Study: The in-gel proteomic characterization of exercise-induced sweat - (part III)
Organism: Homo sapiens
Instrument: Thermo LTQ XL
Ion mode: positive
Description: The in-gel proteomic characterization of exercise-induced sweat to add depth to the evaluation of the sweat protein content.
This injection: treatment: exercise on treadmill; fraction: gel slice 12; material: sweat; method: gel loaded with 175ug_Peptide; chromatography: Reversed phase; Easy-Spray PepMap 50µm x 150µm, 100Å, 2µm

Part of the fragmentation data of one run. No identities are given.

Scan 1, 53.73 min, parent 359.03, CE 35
+++, >50%: [341.07]
++, 10-50%: [317.90; 340.35; 358.70]
+, <10%: [191.03; 211.20; 212.01; 226.09; 265.08; 268.03; 269.10; 270.08; 271.87; 278.67; 287.24; 298.06; 299.15; 302.09; 302.92; 313.02; 314.29; 315.20; 316.44; 321.20; 322.88; 324.22; 327.17; 330.09; 331.01; 338.88; 342.17; 344.12]

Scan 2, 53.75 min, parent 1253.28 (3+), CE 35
+++, >50%: [1163.51; 1209.43; 1220.28; 1235.07; 1237.12]
++, 10-50%: [715.99; 964.44; 1071.96; 1090.06; 1120.91; 1148.21; 1165.93; 1203.21; 1204.18; 1205.80; 1210.22; 1213.15; 1215.14; 1216.53; 1224.39; 1232.02; 1234.10; 1236.19; 1240.83; 1300.41; 1348.92; 1358.48; 1406.06; 1443.69; 1478.25; 1533.76; 1579.50; 1580.32; 1699.79; 1813.41; 1822.38]

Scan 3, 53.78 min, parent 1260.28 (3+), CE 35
+++, >50%: [1222.69; 1241.43]
++, 10-50%: [902.33; 943.58; 974.33; 1066.03; 1125.41; 1135.79; 1142.38; 1145.64; 1151.49; 1163.37; 1173.53; 1197.13; 1202.45; 1211.73; 1213.69; 1216.53; 1221.49; 1223.66; 1231.24; 1233.08; 1236.23; 1237.88; 1238.57; 1242.41; 1245.86; 1247.55; 1249.01; 1349.86; 1571.79; 1641.47; 1655.86; 1669.36; 1726.67; 1760.17]

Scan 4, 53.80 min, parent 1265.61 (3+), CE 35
+++, >50%: [1234.68; 1240.99; 1243.55; 1246.31; 1249.52; 1254.05]
++, 10-50%: [777.58; 928.25; 1028.90; 1041.69; 1052.68; 1061.41; 1080.46; 1115.80; 1150.79; 1160.31; 1179.34; 1185.06; 1186.39; 1199.72; 1204.11; 1209.57; 1216.41; 1217.38; 1219.22; 1221.02; 1225.89; 1245.41; 1246.94; 1247.76; 1250.59; 1251.69; 1298.59; 1560.28; 1775.81; 1935.10]

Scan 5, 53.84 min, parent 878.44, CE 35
+++, >50%: [765.37; 850.51; 859.77; 860.57; 861.45]
++, 10-50%: [650.37; 692.29; 742.20; 747.35; 761.52; 763.83; 779.43; 818.59; 831.70; 832.91; 833.59; 842.10; 843.23; 857.93]
+, <10%: [480.22; 598.96; 605.89; 666.63; 724.62; 730.08; 733.25; 748.52; 749.36; 762.45; 788.17; 790.26; 815.38; 820.25; 830.57; 834.28; 858.69]

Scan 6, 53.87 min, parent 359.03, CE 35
+++, >50%: [340.98]
++, 10-50%: [315.11; 339.02; 340.22]
+, <10%: [212.13; 226.70; 231.04; 264.67; 265.29; 269.08; 270.17; 286.17; 286.98; 288.18; 289.17; 297.03; 298.37; 301.12; 302.10; 305.01; 312.08; 313.25; 314.20; 316.36; 317.31; 318.02; 319.12; 322.02; 323.06; 327.13; 329.15; 330.17; 331.04; 342.16; 359.09]

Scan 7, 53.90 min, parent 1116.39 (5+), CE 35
+++, >50%: [1043.71; 1097.80; 1103.85; 1343.35]
++, 10-50%: [664.70; 755.02; 812.59; 820.72; 837.18; 928.17; 1001.93; 1053.48; 1055.71; 1070.04; 1071.10; 1073.75; 1088.54; 1096.53; 1098.65; 1152.31; 1159.26; 1171.40; 1183.86; 1210.05; 1212.84; 1229.49; 1240.98; 1270.39; 1285.71; 1337.73; 1340.54; 1345.65; 1361.65; 1373.57; 1428.86; 1613.04]

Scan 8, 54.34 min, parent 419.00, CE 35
+++, >50%: [401.04]
++, 10-50%: [324.14; 324.98; 375.19; 400.23]
+, <10%: [305.12; 318.96; 329.54; 330.51; 333.23; 343.28; 344.98; 347.02; 355.09; 357.16; 359.08; 360.03; 361.02; 362.21; 363.18; 373.37; 374.26; 376.29; 377.48; 378.31; 379.10; 382.03; 383.07; 389.51; 390.96; 398.48; 399.40; 402.13; 403.15; 417.18; 419.04]

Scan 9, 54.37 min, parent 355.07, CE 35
+++, >50%: [267.02]
++, 10-50%: [284.93; 336.40; 337.12]
+, <10%: [228.99; 243.03; 255.07; 261.02; 291.00; 293.33; 295.16; 297.24; 309.15; 310.36; 311.15; 313.16; 314.06; 319.05; 327.10; 334.94; 338.06; 339.16; 354.74]

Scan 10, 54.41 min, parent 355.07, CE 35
+++, >50%: [266.94]
++, 10-50%: [284.91; 336.39; 337.03]
+, <10%: [260.75; 269.10; 309.04; 311.09; 312.25; 314.02; 318.73; 319.34; 327.25; 335.14; 337.99; 338.92; 354.92]

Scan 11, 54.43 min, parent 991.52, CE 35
+++, >50%: [876.80; 963.47; 972.69; 973.49]
++, 10-50%: [761.26; 762.98; 763.99; 776.04; 854.97; 860.33; 877.98; 878.64; 891.13; 892.22; 919.18; 931.79; 942.60; 944.69; 945.35; 946.63; 953.34; 954.81; 956.00; 956.81; 958.61; 961.38; 964.38; 968.11; 970.96; 972.08; 974.62]
+, <10%: [589.29; 649.39; 913.85; 930.40; 952.55]

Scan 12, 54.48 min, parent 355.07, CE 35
+++, >50%: [266.99]
++, 10-50%: [284.99; 336.38; 337.08]
+, <10%: [261.10; 268.95; 281.00; 295.26; 309.17; 310.34; 311.23; 312.46; 313.38; 314.04; 316.98; 319.11; 323.28; 327.10; 335.14; 338.07; 339.17; 354.92]

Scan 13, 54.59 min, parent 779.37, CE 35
+++, >50%: [760.80; 761.51; 762.48]
++, 10-50%: [480.30; 533.04; 551.30; 643.17; 647.21; 648.29; 664.39; 665.26; 666.25; 693.95; 707.21; 719.13; 719.94; 733.16; 734.55; 740.98; 743.06; 744.38; 751.52; 759.07]
+, <10%: [437.26; 523.45; 565.36; 636.38; 646.35; 649.26; 675.16; 683.04; 684.76; 692.50; 717.85; 742.38; 760.16]

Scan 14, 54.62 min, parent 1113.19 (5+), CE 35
+++, >50%: [959.19; 1053.28; 1067.05; 1094.35; 1095.13; 1196.84; 1343.42]
++, 10-50%: [758.63; 836.78; 942.36; 960.09; 976.98; 1006.23; 1049.61; 1090.83; 1143.34; 1167.68; 1179.92; 1193.11; 1201.54; 1225.02; 1253.00; 1266.19; 1282.31; 1288.84; 1315.88; 1328.49; 1334.76; 1335.89; 1344.27; 1360.91; 1424.02; 1437.68; 1475.30; 1501.50; 1523.98]

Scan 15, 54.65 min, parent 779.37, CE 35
+++, >50%: [761.10; 762.36]
++, 10-50%: [551.29; 664.76; 666.16; 732.83; 742.96; 751.42; 758.96]
+, <10%: [437.29; 480.29; 619.16; 620.29; 631.28; 642.69; 643.38; 646.42; 685.11; 690.34; 703.05; 705.21; 715.91; 717.30; 719.22; 719.87; 733.96; 734.61; 735.26; 737.18; 739.43; 741.02; 742.28; 744.31; 758.33; 759.76; 760.41]

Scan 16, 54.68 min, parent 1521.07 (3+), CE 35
+++, >50%: [1490.06; 1497.05; 1502.73; 1558.39; 1616.49]
++, 10-50%: [664.28; 958.54; 990.25; 1281.56; 1309.01; 1329.68; 1383.89; 1404.73; 1407.38; 1416.84; 1445.10; 1456.20; 1458.78; 1464.69; 1470.31; 1476.41; 1489.18; 1496.26; 1498.55; 1502.02; 1530.01; 1530.72; 1565.53; 1605.21; 1621.74; 1672.10; 1746.55; 1774.94; 1860.62; 1976.95; 1988.70]

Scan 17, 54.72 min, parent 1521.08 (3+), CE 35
+++, >50%: [1327.84; 1393.80; 1430.53; 1473.32; 1502.88; 1672.19; 1803.49; 1905.67]
++, 10-50%: [918.88; 1036.94; 1086.71; 1122.49; 1145.43; 1169.56; 1216.53; 1241.63; 1292.29; 1374.71; 1381.69; 1387.91; 1406.61; 1413.50; 1420.70; 1435.04; 1478.30; 1483.21; 1488.44; 1495.73; 1502.00; 1529.65; 1530.31; 1615.99; 1746.15; 1853.75; 1860.06; 1976.78]

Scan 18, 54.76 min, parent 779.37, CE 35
+++, >50%: [760.82; 761.48; 762.39]
++, 10-50%: [437.19; 480.32; 534.33; 551.22; 642.89; 647.42; 664.44; 665.26; 666.38; 717.20; 719.46; 732.90; 734.71; 735.65; 743.03; 751.36; 759.12]
+, <10%: [438.44; 591.10; 593.19; 672.55; 693.26; 706.89; 714.74; 720.18; 725.23; 733.94; 741.18; 744.36; 750.41; 758.46; 760.15; 769.54]

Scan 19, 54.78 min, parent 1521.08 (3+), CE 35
+++, >50%: [1401.03; 1473.37; 1479.33; 1541.59; 1558.90]
++, 10-50%: [914.48; 941.47; 1103.48; 1139.28; 1189.16; 1195.56; 1289.82; 1299.45; 1335.56; 1390.33; 1394.86; 1403.77; 1418.22; 1434.81; 1437.68; 1442.72; 1449.64; 1456.98; 1466.50; 1469.95; 1485.07; 1496.88; 1502.40; 1503.28; 1598.43; 1615.63; 1656.66; 1769.56; 1791.33; 1951.37; 1988.45]

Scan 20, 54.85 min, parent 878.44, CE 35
+++, >50%: [850.49; 859.73; 860.56; 861.59]
++, 10-50%: [551.38; 650.58; 741.56; 749.34; 761.58; 763.71; 764.70; 765.52; 779.52; 818.42; 819.04; 819.79; 831.82; 833.46; 842.05; 842.96; 858.02]
+, <10%: [664.50; 666.53; 675.50; 720.46; 733.56; 742.51; 746.41; 747.40; 758.46; 784.90; 807.77; 815.50; 825.15; 834.45; 835.29]

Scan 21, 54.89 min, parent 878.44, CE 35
+++, >50%: [765.26; 850.54; 859.78; 860.53; 861.38]
++, 10-50%: [551.23; 650.62; 651.52; 664.45; 741.48; 747.64; 761.43; 763.64; 815.26; 818.82; 831.89; 833.53; 834.17; 841.71; 842.49; 843.42; 849.81; 858.05]
+, <10%: [648.25; 674.35; 692.24; 744.61; 746.05; 748.46; 749.24; 776.05; 779.35; 781.97; 798.36; 819.83; 835.04]

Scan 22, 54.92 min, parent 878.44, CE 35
+++, >50%: [765.40; 850.37; 859.88; 861.45]
++, 10-50%: [664.43; 741.97; 763.45; 764.10; 818.63; 831.81; 832.78; 833.55; 841.88; 842.61; 857.87; 860.66]
+, <10%: [480.28; 551.31; 579.39; 647.52; 650.40; 651.62; 666.37; 692.32; 733.23; 741.29; 744.40; 747.41; 748.71; 761.23; 762.07; 779.17; 782.39; 816.38; 823.65; 843.51]

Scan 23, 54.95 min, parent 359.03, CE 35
+++, >50%: [341.04]
++, 10-50%: [315.08; 317.20; 317.97; 322.85; 340.29; 342.14; 358.82]
+, <10%: [166.02; 212.05; 230.16; 246.71; 269.07; 269.93; 271.02; 274.93; 279.17; 288.86; 294.87; 295.59; 298.47; 299.15; 301.09; 313.11; 316.17; 318.94; 320.98; 323.76; 326.95; 329.64; 330.71; 331.48; 338.91; 342.92]

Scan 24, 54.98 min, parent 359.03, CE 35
+++, >50%: [340.91]
+, <10%: [247.06; 264.94; 269.12; 270.06; 271.07; 287.14; 288.03; 295.18; 296.61; 299.27; 301.09; 313.14; 313.98; 314.99; 317.35; 318.01; 318.93; 320.93; 322.19; 323.06; 327.05; 330.31; 331.10; 335.67; 339.03; 341.98; 358.88]

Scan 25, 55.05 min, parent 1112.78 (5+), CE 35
+++, >50%: [959.23; 999.23; 1053.53; 1094.01; 1094.74; 1165.96; 1171.35; 1196.56; 1251.27; 1277.54; 1437.73; 1438.48]
++, 10-50%: [877.98; 951.88; 958.44; 974.45; 998.24; 1009.25; 1049.76; 1052.83; 1065.67; 1076.43; 1087.75; 1096.68; 1139.37; 1166.86; 1192.31; 1201.18; 1225.01; 1249.00; 1263.08; 1266.20; 1282.07; 1282.80; 1343.35; 1381.07]

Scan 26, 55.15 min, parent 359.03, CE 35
+++, >50%: [340.93]
++, 10-50%: [317.83]
+, <10%: [264.96; 269.13; 270.04; 270.97; 279.02; 288.06; 295.16; 298.34; 299.08; 301.10; 302.73; 313.00; 314.21; 315.09; 316.38; 321.28; 323.08; 327.00; 330.25; 331.19; 339.09; 341.96; 343.03; 358.78]

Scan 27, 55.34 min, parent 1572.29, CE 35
+++, >50%: [1544.16]
++, 10-50%: [675.59; 724.31; 746.45; 1156.63; 1225.27; 1255.78; 1316.22; 1351.37; 1360.09; 1378.76; 1398.55; 1413.84; 1418.13; 1435.59; 1458.86; 1470.67; 1505.65; 1511.35; 1512.87; 1535.42; 1537.21; 1542.46; 1543.44; 1547.38; 1553.33; 1554.17]
+, <10%: [704.51; 795.85; 1048.53; 1175.72; 1204.77; 1256.54]

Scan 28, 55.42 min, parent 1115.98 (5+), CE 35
+++, >50%: [964.26; 1056.23; 1097.45; 1099.01; 1103.60; 1200.51]
++, 10-50%: [824.19; 836.80; 845.71; 926.54; 950.88; 959.10; 988.84; 992.45; 1000.99; 1015.58; 1051.18; 1072.12; 1073.51; 1083.23; 1084.83; 1099.82; 1168.14; 1217.69; 1218.88; 1228.86; 1241.47; 1250.67; 1259.53; 1270.72; 1304.44; 1334.25; 1340.47; 1342.07; 1444.52; 1495.24]

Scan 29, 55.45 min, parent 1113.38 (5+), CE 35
+++, >50%: [959.16; 1053.55; 1094.80]
++, 10-50%: [932.58; 943.73; 951.37; 976.86; 998.98; 1008.57; 1033.78; 1049.48; 1052.57; 1066.72; 1069.94; 1075.37; 1077.21; 1092.76; 1095.86; 1139.99; 1171.76; 1180.29; 1197.12; 1201.97; 1220.88; 1221.50; 1225.44; 1226.04; 1251.31; 1281.93; 1297.56; 1334.95; 1338.41; 1343.66; 1416.60; 1429.29; 1437.88]

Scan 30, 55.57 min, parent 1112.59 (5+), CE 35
+++, >50%: [951.26; 959.16; 1094.53; 1224.72; 1437.55]
++, 10-50%: [910.35; 932.34; 960.19; 976.77; 998.69; 1049.28; 1053.23; 1063.89; 1066.19; 1069.26; 1076.15; 1093.61; 1095.52; 1100.31; 1139.01; 1196.77; 1201.36; 1202.31; 1213.62; 1225.84; 1244.59; 1248.91; 1274.01; 1282.01; 1303.63; 1334.32; 1335.69; 1343.50; 1344.64; 1429.53; 1474.43]

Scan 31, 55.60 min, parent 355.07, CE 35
+++, >50%: [266.96]
++, 10-50%: [311.10; 335.12; 336.40; 337.08]
+, <10%: [260.69; 284.31; 284.98; 291.18; 295.45; 299.15; 309.15; 313.30; 313.96; 314.87; 319.00; 325.11; 326.41; 327.20; 338.07; 339.14; 354.71]

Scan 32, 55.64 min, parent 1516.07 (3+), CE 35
+++, >50%: [1465.64; 1478.89; 1493.81; 1498.29; 1557.56; 1607.45; 1614.64]
++, 10-50%: [518.37; 849.38; 858.99; 963.81; 1049.24; 1119.70; 1140.00; 1163.29; 1175.66; 1199.75; 1284.66; 1329.73; 1339.73; 1383.93; 1420.60; 1430.95; 1450.85; 1469.75; 1472.01; 1480.82; 1483.38; 1488.15; 1495.73; 1599.22; 1605.17; 1617.92; 1795.74; 1833.25; 1904.83]

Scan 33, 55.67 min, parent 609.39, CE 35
+++, >50%: [591.06]
++, 10-50%: [472.82; 495.00; 514.95; 564.32; 565.24; 572.96; 588.97; 590.38; 591.98]
+, <10%: [465.15; 473.57; 478.57; 483.19; 507.60; 512.66; 515.97; 520.49; 524.31; 524.99; 535.12; 547.09; 548.45; 549.34; 550.07; 554.84; 562.49; 566.25; 567.22; 568.17; 570.56; 571.43; 573.84; 579.18; 581.06; 589.76]

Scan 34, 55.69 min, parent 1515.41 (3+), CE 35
+++, >50%: [1454.89; 1469.63; 1496.67]
++, 10-50%: [576.89; 765.02; 934.18; 939.41; 946.48; 955.37; 1029.22; 1120.57; 1135.17; 1308.85; 1315.60; 1324.37; 1331.48; 1385.15; 1400.65; 1402.02; 1407.69; 1409.61; 1429.58; 1430.36; 1455.58; 1457.54; 1482.26; 1492.69; 1583.16; 1585.03; 1614.28; 1617.19; 1701.74; 1889.32]
+, <10%: [649.51; 1057.10; 1095.53]

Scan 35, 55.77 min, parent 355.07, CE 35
+++, >50%: [267.07]
++, 10-50%: [284.99; 336.40; 337.06]
+, <10%: [243.05; 260.99; 283.28; 284.34; 291.09; 295.16; 299.11; 309.03; 310.88; 311.90; 313.38; 314.05; 315.06; 319.16; 326.17; 327.08; 334.92; 338.04; 354.92]

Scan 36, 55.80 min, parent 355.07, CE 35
+++, >50%: [267.03]
++, 10-50%: [284.86; 336.97]
+, <10%: [260.96; 268.99; 295.40; 308.97; 311.05; 313.17; 313.97; 319.26; 327.04; 334.96; 336.16; 338.16; 339.21; 355.13]

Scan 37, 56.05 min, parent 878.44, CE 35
+++, >50%: [763.82; 859.57; 860.47; 861.51]
++, 10-50%: [551.39; 664.53; 741.96; 761.42; 765.45; 779.19; 789.33; 814.79; 818.95; 831.70; 833.67; 841.87; 843.57; 849.80; 850.59; 857.93]
+, <10%: [437.29; 633.63; 651.49; 706.42; 707.87; 743.26; 747.51; 751.97; 775.99; 782.46; 792.72; 816.90; 820.19; 836.87; 840.04; 847.92]

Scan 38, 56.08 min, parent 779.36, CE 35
+++, >50%: [761.13]
++, 10-50%: [551.35; 664.60; 666.32; 719.69; 732.79; 734.91; 742.98; 751.41; 759.02; 760.37; 762.44]
+, <10%: [365.24; 480.26; 534.22; 591.14; 619.06; 643.14; 645.88; 647.63; 665.37; 682.81; 684.35; 685.24; 703.04; 707.19; 714.83; 715.73; 716.57; 720.71; 733.84; 737.66; 740.91; 743.81; 744.58; 766.96]

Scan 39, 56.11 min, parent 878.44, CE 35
+++, >50%: [860.28; 861.46]
++, 10-50%: [762.78; 763.84; 765.30; 818.59; 831.98; 833.23; 841.94; 850.52; 857.60; 859.40]
+, <10%: [551.30; 633.45; 651.27; 663.69; 692.31; 741.71; 742.68; 743.88; 748.67; 749.89; 761.32; 778.43; 779.54; 784.88; 793.13; 814.85; 820.10; 821.30; 834.26; 839.98; 841.20; 843.67; 849.44; 858.38]

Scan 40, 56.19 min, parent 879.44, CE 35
+++, >50%: [860.56; 861.46]
++, 10-50%: [743.06; 765.25; 766.52; 779.36; 819.81; 832.80; 842.59; 843.33; 850.47; 851.60; 859.05; 862.59]
+, <10%: [551.27; 555.10; 579.11; 651.63; 664.37; 666.45; 674.53; 692.76; 741.24; 743.93; 748.67; 761.39; 762.56; 764.43; 782.68; 785.64; 816.00; 820.77; 833.66; 834.54; 835.48; 844.48]
